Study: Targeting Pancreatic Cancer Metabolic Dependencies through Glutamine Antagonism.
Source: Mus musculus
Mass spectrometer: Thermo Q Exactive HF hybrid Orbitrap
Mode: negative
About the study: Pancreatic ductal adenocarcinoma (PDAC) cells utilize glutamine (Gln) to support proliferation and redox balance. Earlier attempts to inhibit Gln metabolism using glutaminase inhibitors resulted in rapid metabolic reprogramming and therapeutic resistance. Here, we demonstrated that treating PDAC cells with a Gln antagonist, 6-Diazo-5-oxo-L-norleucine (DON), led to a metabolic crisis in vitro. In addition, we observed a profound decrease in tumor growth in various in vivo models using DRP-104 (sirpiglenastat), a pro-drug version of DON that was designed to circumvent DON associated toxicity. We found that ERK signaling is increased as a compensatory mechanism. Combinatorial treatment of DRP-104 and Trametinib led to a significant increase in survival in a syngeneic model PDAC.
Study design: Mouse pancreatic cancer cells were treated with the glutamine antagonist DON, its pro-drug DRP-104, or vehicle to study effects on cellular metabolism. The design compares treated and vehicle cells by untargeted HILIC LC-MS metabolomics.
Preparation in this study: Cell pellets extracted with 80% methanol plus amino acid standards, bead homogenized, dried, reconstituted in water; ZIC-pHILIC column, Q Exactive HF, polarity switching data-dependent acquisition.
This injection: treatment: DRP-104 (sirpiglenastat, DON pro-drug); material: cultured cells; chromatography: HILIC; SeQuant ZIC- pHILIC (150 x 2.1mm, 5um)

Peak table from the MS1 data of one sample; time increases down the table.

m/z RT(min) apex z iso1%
121.0522 11.50 1.5e5 - -
121.0039 11.50 1.4e5 - -
127.8960 11.50 1.2e5 - -
121.9035 11.50 1.0e5 - -
221.7996 11.50 8.0e4 - -
306.9804 11.50 8.0e4 - -
487.7049 11.50 5.7e4 - -
344.0314 11.50 4.3e4 - -
143.0453 11.50 4.2e4 - -
313.1120 11.50 3.4e4 - -
304.9191 11.50 3.4e4 - -
121.9687 11.50 3.2e4 - -
78.0378 11.50 3.0e4 - -
143.1067 11.50 3.0e4 - -
613.1574 11.52 1.3e5 1 22
121.9256 11.52 1.3e5 - -
78.0436 11.52 8.4e4 - -
78.0325 11.52 7.8e4 - -
307.1748 11.52 7.4e4 - -
113.0232 11.52 5.8e4 - -
78.0548 11.52 4.3e4 - -
177.0329 11.52 4.1e4 - -
377.0011 11.52 3.6e4 - -
142.0251 11.52 3.3e4 - -
199.1694 11.52 2.9e4 - -
164.9809 11.54 1.6e5 1 13
254.0774 11.54 1.3e5 - -
94.9959 11.54 1.1e5 - -
121.9472 11.54 9.6e4 - -
304.8146 11.54 7.0e4 - -
307.3456 11.54 6.8e4 - -
143.0446 11.54 4.4e4 - -
228.0979 11.54 4.4e4 - -
169.0974 11.54 3.7e4 - -
109.0396 11.54 3.6e4 - -
123.9260 11.54 3.4e4 - -
160.0061 11.54 3.2e4 - -
179.0451 11.54 2.8e4 - -
630.1098 11.54 2.7e4 - -
152.5334 11.57 1.8e5 2 12
114.9350 11.57 1.6e5 - -
121.9250 11.57 1.2e5 - -
121.0046 11.57 8.8e4 - -
74.0235 11.57 8.2e4 - -
78.0439 11.57 7.4e4 - -
78.0314 11.57 6.4e4 - -
114.0549 11.57 5.8e4 - -
302.0987 11.57 5.5e4 - -
299.0243 11.57 3.7e4 - -
241.2164 11.57 2.9e4 - -
215.0549 11.57 2.9e4 - -
285.1336 11.57 2.8e4 - -
309.0828 11.57 2.7e4 - -
315.2894 11.57 2.7e4 - -
212.8338 11.59 1.0e5 - -
121.9492 11.59 8.6e4 - -
78.0444 11.59 6.1e4 - -
292.0580 11.59 5.8e4 - -
210.0874 11.59 4.6e4 - -
109.0393 11.59 4.5e4 - -
475.0531 11.59 4.0e4 - -
230.9977 11.59 3.6e4 - -
307.2396 11.59 3.3e4 - -
446.0897 11.59 3.2e4 - -
600.0678 11.59 3.1e4 - -
116.0340 11.59 2.7e4 - -
147.0650 11.59 2.6e4 - -
121.9017 11.61 8.2e4 - -
78.0201 11.61 7.3e4 - -
130.0860 11.61 6.5e4 - -
157.1225 11.61 5.1e4 - -
78.0087 11.61 3.2e4 - -
168.0488 11.61 2.9e4 - -
431.2515 11.63 6.6e4 - -
125.0053 11.63 6.0e4 - -
91.0364 11.63 4.0e4 - -
329.1232 11.63 3.9e4 - -
166.0917 11.63 3.1e4 - -
187.0714 11.63 2.7e4 - -
430.9322 11.66 5.4e4 - -
431.2555 11.66 5.2e4 - -
578.0851 11.66 4.9e4 - -
77.9684 11.66 4.4e4 - -
163.9988 11.66 3.1e4 - -
125.0030 11.66 3.0e4 - -
123.6804 11.66 2.9e4 - -
124.3331 11.66 2.6e4 - -
78.0200 11.68 7.6e4 - -
121.9475 11.68 6.8e4 - -
112.9842 11.68 3.3e4 - -
306.1709 11.70 2.0e5 - -
95.9787 11.70 1.3e5 - -
249.0211 11.70 1.2e5 - -
297.9717 11.70 8.3e4 - -
191.0551 11.70 4.4e4 - -
154.9468 11.70 4.0e4 - -
466.1220 11.70 3.0e4 - -
147.0292 11.70 2.7e4 - -
115.0386 11.70 2.7e4 - -
76.9566 11.70 2.7e4 - -
335.0940 11.72 8.3e4 - -
136.8615 11.72 7.6e4 - -
107.9327 11.72 6.0e4 - -
272.9986 11.72 4.3e4 - -
417.9996 11.72 4.1e4 - -
82.9529 11.72 3.9e4 - -
111.0076 11.72 3.8e4 - -
131.0448 11.74 1.2e5 - -
295.0924 11.74 7.7e4 1 17
375.9488 11.74 4.6e4 - -
205.0708 11.74 3.3e4 - -
121.9003 11.76 9.2e4 - -
121.9443 11.76 8.1e4 - -
315.0233 11.76 6.2e4 - -
91.0368 11.76 3.8e4 - -
74.0236 11.76 3.8e4 - -
111.0072 11.76 3.4e4 - -
669.2000 11.76 3.2e4 - -
440.0374 11.76 3.2e4 - -
78.0430 11.79 8.7e4 - -
443.1390 11.79 5.1e4 - -
325.1827 11.79 5.0e4 - -
129.0177 11.79 4.1e4 - -
121.8783 11.79 3.6e4 - -
121.9305 11.79 3.6e4 - -
204.0502 11.79 3.5e4 - -
182.0452 11.79 3.4e4 - -
78.0480 11.79 2.9e4 - -
94.9915 11.79 2.7e4 - -
139.0058 11.81 1.2e5 - -
94.9627 11.81 1.1e5 - -
265.1470 11.81 5.1e4 - -
335.0734 11.81 4.6e4 - -
121.9344 11.81 4.6e4 - -
78.0365 11.81 4.1e4 - -
78.0084 11.81 4.0e4 - -
78.0475 11.81 3.7e4 - -
121.9409 11.81 3.3e4 - -
481.0569 11.81 3.0e4 - -
121.9563 11.81 2.8e4 - -
113.0345 11.81 2.7e4 - -
121.9227 11.83 1.6e5 - -
121.9012 11.83 1.3e5 - -
121.9460 11.83 1.3e5 - -
304.1137 11.83 1.2e5 1 13
337.0618 11.83 1.2e5 - -
193.0344 11.83 1.0e5 - -
78.0311 11.83 1.0e5 - -
78.0422 11.83 1.0e5 - -
78.0200 11.83 9.1e4 - -
357.1324 11.83 6.9e4 - -
114.0546 11.83 6.2e4 - -
248.0224 11.83 5.6e4 - -
121.9212 11.83 5.1e4 - -
225.7950 11.83 4.6e4 - -
121.9683 11.83 4.5e4 - -
78.0541 11.83 4.2e4 - -
266.9389 11.83 4.1e4 - -
167.0566 11.83 3.7e4 - -
78.0300 11.83 3.5e4 - -
143.1068 11.83 3.1e4 - -
225.9984 11.83 2.7e4 - -
78.0194 11.86 1.3e5 - -
188.9615 11.86 9.7e4 - -
487.6937 11.86 8.9e4 - -
151.0548 11.86 6.5e4 - -
145.6628 11.86 6.5e4 - -
280.0193 11.86 5.5e4 - -
195.9990 11.86 4.9e4 - -
188.0666 11.86 4.9e4 - -
78.0087 11.86 4.8e4 - -
331.0541 11.86 4.1e4 - -
145.5072 11.86 3.8e4 - -
359.0439 11.86 3.2e4 - -
487.5156 11.86 3.0e4 - -
382.0987 11.86 3.0e4 - -
258.0375 11.86 2.8e4 - -
121.9193 11.86 2.8e4 - -
121.9260 11.88 1.7e5 - -
121.9472 11.88 1.3e5 - -
78.0438 11.88 1.2e5 - -
78.0327 11.88 1.0e5 - -
146.4627 11.88 8.8e4 - -
200.0554 11.88 7.5e4 - -
321.0935 11.88 6.4e4 - -
136.8622 11.88 5.8e4 - -
78.0550 11.88 4.8e4 - -
129.0307 11.88 4.7e4 - -
78.0453 11.88 4.6e4 - -
468.1273 11.88 4.5e4 - -
121.8803 11.88 4.3e4 - -
78.0345 11.88 3.7e4 - -
103.0516 11.88 3.6e4 - -
184.0006 11.88 3.6e4 - -
121.9373 11.88 3.5e4 - -
121.9325 11.88 3.4e4 - -
281.9829 11.88 2.9e4 - -
407.0878 11.88 2.9e4 - -
151.0615 11.90 1.8e5 - -
152.0251 11.90 1.2e5 - -
121.9470 11.90 1.2e5 - -
78.0439 11.90 1.2e5 - -
78.0214 11.90 1.2e5 - -
121.9026 11.90 1.1e5 - -
329.1107 11.90 1.0e5 - -
145.6285 11.90 9.0e4 - -
265.0820 11.90 6.4e4 - -
146.4279 11.90 6.1e4 - -
146.5844 11.90 5.4e4 - -
142.0246 11.90 5.3e4 - -
247.0925 11.90 4.8e4 - -
151.0556 11.90 4.7e4 - -
78.0089 11.90 4.5e4 - -
78.0543 11.90 4.0e4 - -
129.0183 11.90 4.0e4 - -
294.0503 11.90 3.9e4 - -
218.0661 11.90 3.2e4 - -
316.1139 11.90 2.7e4 - -
78.0196 11.93 9.5e4 - -
165.9783 11.93 4.2e4 - -
102.0356 11.95 1.1e5 - -
152.0916 11.95 8.7e4 - -
142.0248 11.95 3.1e4 - -
78.0370 11.95 3.0e4 - -
121.9355 11.95 3.0e4 - -
96.9856 11.98 1.4e5 - -
78.0203 11.98 8.1e4 - -
78.0316 11.98 7.5e4 - -
78.0434 11.98 7.2e4 - -
351.0926 11.98 6.0e4 - -
102.0182 11.98 4.7e4 - -
91.0365 11.98 4.1e4 - -
123.9258 11.98 3.4e4 - -
168.0490 11.98 3.1e4 - -
165.0394 11.98 3.0e4 - -
194.8676 11.98 2.9e4 - -
166.0919 11.98 2.7e4 - -
189.0394 12.00 3.3e4 - -
168.0420 12.02 1.5e5 - -
321.1291 12.02 1.3e5 1 15
152.0111 12.02 9.5e4 - -
148.0495 12.02 7.0e4 - -
96.9856 12.05 1.5e5 - -
96.9515 12.05 1.3e5 - -
152.0103 12.05 8.2e4 - -
74.0350 12.05 7.3e4 - -
182.0144 12.05 6.5e4 - -
74.0122 12.05 6.4e4 - -
301.0641 12.05 3.9e4 - -
159.0287 12.05 3.6e4 - -
218.0343 12.05 3.4e4 - -
131.6712 12.05 3.1e4 - -
123.9914 12.05 2.7e4 - -
121.9239 12.07 1.1e5 - -
94.9961 12.07 1.0e5 - -
78.9706 12.07 9.9e4 - -
182.1022 12.07 8.1e4 - -
272.0531 12.07 6.6e4 - -
71.0126 12.07 5.4e4 - -
76.9810 12.07 2.7e4 - -
77.0273 12.09 1.3e5 - -
174.0811 12.09 8.9e4 - -
121.9011 12.09 8.1e4 - -
78.0312 12.09 6.6e4 - -
139.0440 12.09 4.4e4 - -
114.0547 12.09 3.8e4 - -
92.0622 12.09 3.7e4 - -
175.0428 12.12 1.2e5 - -
95.9787 12.12 1.1e5 - -
121.9226 12.12 7.5e4 - -
280.0346 12.12 7.0e4 - -
191.0186 12.12 6.5e4 - -
78.9448 12.12 6.2e4 - -
300.0478 12.12 5.7e4 - -
292.0588 12.12 5.3e4 - -
74.0117 12.12 4.5e4 - -
119.0286 12.12 3.3e4 - -
116.0452 12.12 2.7e4 - -
133.0258 12.14 1.7e5 - -
96.9508 12.14 1.5e5 - -
121.9250 12.14 1.1e5 - -
130.0497 12.14 1.1e5 - -
287.0486 12.14 1.0e5 1 10
119.0159 12.14 8.9e4 - -
78.0436 12.14 8.7e4 - -
182.0128 12.14 7.7e4 - -
91.0490 12.14 5.5e4 - -
139.0433 12.14 4.5e4 - -
167.0339 12.14 3.2e4 - -
89.0362 12.14 3.0e4 - -
112.9844 12.14 2.8e4 - -
560.0670 12.14 2.7e4 - -
71.0127 12.16 9.6e4 - -
121.9035 12.16 8.5e4 - -
121.9481 12.16 8.3e4 - -
78.0215 12.16 7.9e4 - -
78.0442 12.16 7.6e4 - -
154.0111 12.16 6.8e4 - -
487.7001 12.16 5.4e4 - -
119.0289 12.16 4.3e4 - -
397.1136 12.16 3.4e4 - -
226.0476 12.16 3.1e4 - -
78.0097 12.16 3.0e4 - -
121.8807 12.16 2.9e4 - -
132.3883 12.16 2.8e4 - -
121.9694 12.16 2.7e4 - -
96.9858 12.18 1.3e5 - -
88.0543 12.18 1.2e5 - -
121.9264 12.18 9.3e4 - -
173.9993 12.18 6.0e4 - -
78.0325 12.18 5.8e4 - -
107.9331 12.18 5.8e4 - -
182.1033 12.18 5.2e4 - -
213.9926 12.18 3.7e4 - -
146.0774 12.18 3.3e4 - -
92.0626 12.18 2.8e4 - -
159.0214 12.18 2.6e4 - -
480.5639 12.20 2.9e4 - -
211.0237 12.20 2.9e4 - -
287.1004 12.20 2.7e4 - -
80.9639 12.22 1.3e5 - -
94.9629 12.22 1.0e5 - -
95.9787 12.22 1.0e5 - -
88.0245 12.22 9.2e4 - -
121.9024 12.22 6.7e4 - -
78.0206 12.22 6.5e4 - -
130.0861 12.22 5.1e4 - -
91.0054 12.22 3.8e4 - -
185.0811 12.22 3.1e4 - -
104.0537 12.22 3.0e4 - -
121.9235 12.24 7.7e4 - -
88.0538 12.24 5.0e4 - -
130.0501 12.24 3.2e4 - -
137.0680 12.26 1.7e5 - -
78.0424 12.26 5.8e4 - -
140.0704 12.26 3.3e4 - -
96.9854 12.29 8.1e4 - -
154.9458 12.31 2.8e4 - -
131.0344 12.31 2.8e4 - -
195.0503 12.34 6.0e4 - -
269.0885 12.34 5.4e4 - -
78.0207 12.34 3.7e4 - -
412.0766 12.34 3.1e4 - -
166.0150 12.34 2.8e4 - -
134.0459 12.36 1.4e5 - -
217.0820 12.36 1.2e5 - -
313.1425 12.36 1.2e5 - -
247.0925 12.36 9.7e4 - -
270.9675 12.36 7.5e4 - -
195.9997 12.36 4.4e4 - -
248.9830 12.36 4.3e4 - -
450.1712 12.36 4.3e4 - -
168.0423 12.36 4.2e4 - -
360.1399 12.36 4.1e4 - -
212.9615 12.36 3.7e4 - -
157.0496 12.36 2.8e4 - -
80.9639 12.38 1.3e5 - -
121.9025 12.38 6.0e4 - -
306.9884 12.38 4.7e4 - -
185.0558 12.38 3.5e4 - -
78.0324 12.38 3.4e4 - -
306.1752 12.38 3.3e4 - -
177.0395 12.38 2.9e4 - -
114.9350 12.40 1.5e5 - -
322.9256 12.40 7.0e4 - -
78.0441 12.40 5.2e4 - -
229.0748 12.40 4.0e4 - -
116.0707 12.40 3.5e4 - -
221.0654 12.40 2.6e4 - -
485.0566 12.42 1.1e5 1 17
121.9273 12.42 5.8e4 - -
121.9474 12.42 5.7e4 - -
495.0411 12.42 4.0e4 - -
78.0224 12.42 3.9e4 - -
655.1581 12.42 2.7e4 - -
401.0047 12.45 2.0e5 - -
587.0871 12.45 1.3e5 1 16
468.9973 12.45 1.1e5 1 18
553.0462 12.45 8.0e4 1 14
382.9943 12.45 6.0e4 - -
597.0719 12.45 3.7e4 - -
167.0570 12.45 3.2e4 - -
207.8293 12.45 2.7e4 - -
647.0622 12.47 1.6e5 1 20
697.0448 12.47 7.9e4 1 27
181.0132 12.47 6.9e4 - -
78.0214 12.47 5.7e4 - -
78.0434 12.47 5.3e4 - -
111.0187 12.47 4.7e4 - -
345.0095 12.47 4.4e4 - -
157.1224 12.47 4.3e4 - -
78.0320 12.47 4.3e4 - -
138.9786 12.47 3.8e4 - -
196.8662 12.47 3.8e4 - -
649.0773 12.47 3.8e4 - -
172.0241 12.47 3.5e4 - -
280.0213 12.47 2.9e4 - -
123.9258 12.47 2.8e4 - -
224.0226 12.47 2.8e4 - -
166.0920 12.47 2.8e4 - -
